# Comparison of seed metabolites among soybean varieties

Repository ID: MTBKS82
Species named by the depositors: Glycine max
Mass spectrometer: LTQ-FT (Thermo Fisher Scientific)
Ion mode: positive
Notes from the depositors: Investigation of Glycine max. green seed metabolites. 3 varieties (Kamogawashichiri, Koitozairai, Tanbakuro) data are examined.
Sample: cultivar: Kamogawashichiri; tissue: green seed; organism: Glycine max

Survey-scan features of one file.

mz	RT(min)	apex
469.182	20.31	9.3e3
614.172	20.44	5.3e4
519.113	20.44	4.7e4
597.145	20.44	4.2e4
1115.251	20.44	1.5e4
597.121	20.44	8.6e3
378.035	20.52	1.1e4
702.261	20.61	2.7e4
667.224	20.61	1.5e4
567.135	20.66	2.8e4
584.161	20.66	2.3e4
435.129	20.66	1.9e4
565.155	20.70	8.7e3
716.240	20.88	8.6e3
537.124	20.92	1.6e4
614.172	20.97	1.2e4
554.151	20.97	1.1e4
613.140	21.01	9.6e3
686.266	21.13	2.1e4
669.239	21.13	2.0e4
251.561	21.16	1.4e4
251.559	21.20	2.1e4
503.118	21.23	5.4e5
1005.231	21.23	1.9e5
503.101	21.23	7.3e4
251.555	21.23	2.5e4
251.557	21.23	2.4e4
1005.163	21.23	2.4e4
504.105	21.23	1.7e4
378.035	21.23	1.2e4
502.599	21.23	9.4e3
533.129	21.29	1.3e5
1035.240	21.29	7.2e4
533.110	21.29	2.7e4
533.091	21.29	1.7e4
1035.169	21.29	9.2e3
534.143	21.29	8.9e3
1065.250	21.32	1.5e4
235.180	21.32	1.3e4
667.298	21.46	1.7e4
450.227	21.54	2.7e4
553.119	21.54	9.5e3
503.191	21.58	2.4e4
433.113	21.62	1.1e5
865.219	21.62	2.2e4
433.120	21.62	1.6e4
433.100	21.62	1.4e4
789.281	21.66	1.2e4
433.105	21.66	8.3e3
521.129	21.73	1.3e4
810.415	21.91	1.5e4
460.211	21.91	8.7e3
235.181	22.04	1.2e4
639.155	22.13	1.8e4
656.182	22.13	1.4e4
1107.560	22.22	1.1e4
667.224	22.26	3.3e4
235.180	22.31	1.4e4
684.249	22.31	1.1e4
619.203	22.31	8.8e3
1137.571	22.35	2.8e4
609.145	22.40	1.9e4
380.032	22.40	8.9e3
589.192	22.53	1.3e4
980.439	22.63	9.2e3
641.172	22.71	1.1e4
862.465	22.75	9.8e4
440.249	22.75	7.9e4
423.222	22.75	2.4e4
1118.723	22.75	1.9e4
440.257	22.75	1.4e4
440.236	22.75	1.1e4
1078.400	22.79	4.5e4
1061.371	22.79	1.5e4
639.155	22.83	6.4e4
656.182	22.83	5.8e4
433.098	22.83	3.2e4
657.166	22.83	1.9e4
1277.306	22.83	1.5e4
415.087	22.83	1.1e4
380.032	22.83	1.1e4
621.145	22.83	1.0e4
1294.334	22.83	9.6e3
639.128	22.83	9.2e3
1107.560	22.88	2.8e4
235.180	22.96	1.6e4
1157.265	22.96	1.2e4
773.548	22.96	1.1e4
519.113	23.06	5.2e5
1037.219	23.06	8.5e4
1127.251	23.06	2.5e4
259.553	23.06	2.4e4
259.557	23.06	1.6e4
259.555	23.06	1.5e4
1037.148	23.09	1.1e4
609.145	23.12	3.6e4
626.172	23.12	2.2e4
1091.565	23.23	9.6e3
656.182	23.26	1.4e4
235.181	23.26	9.2e3
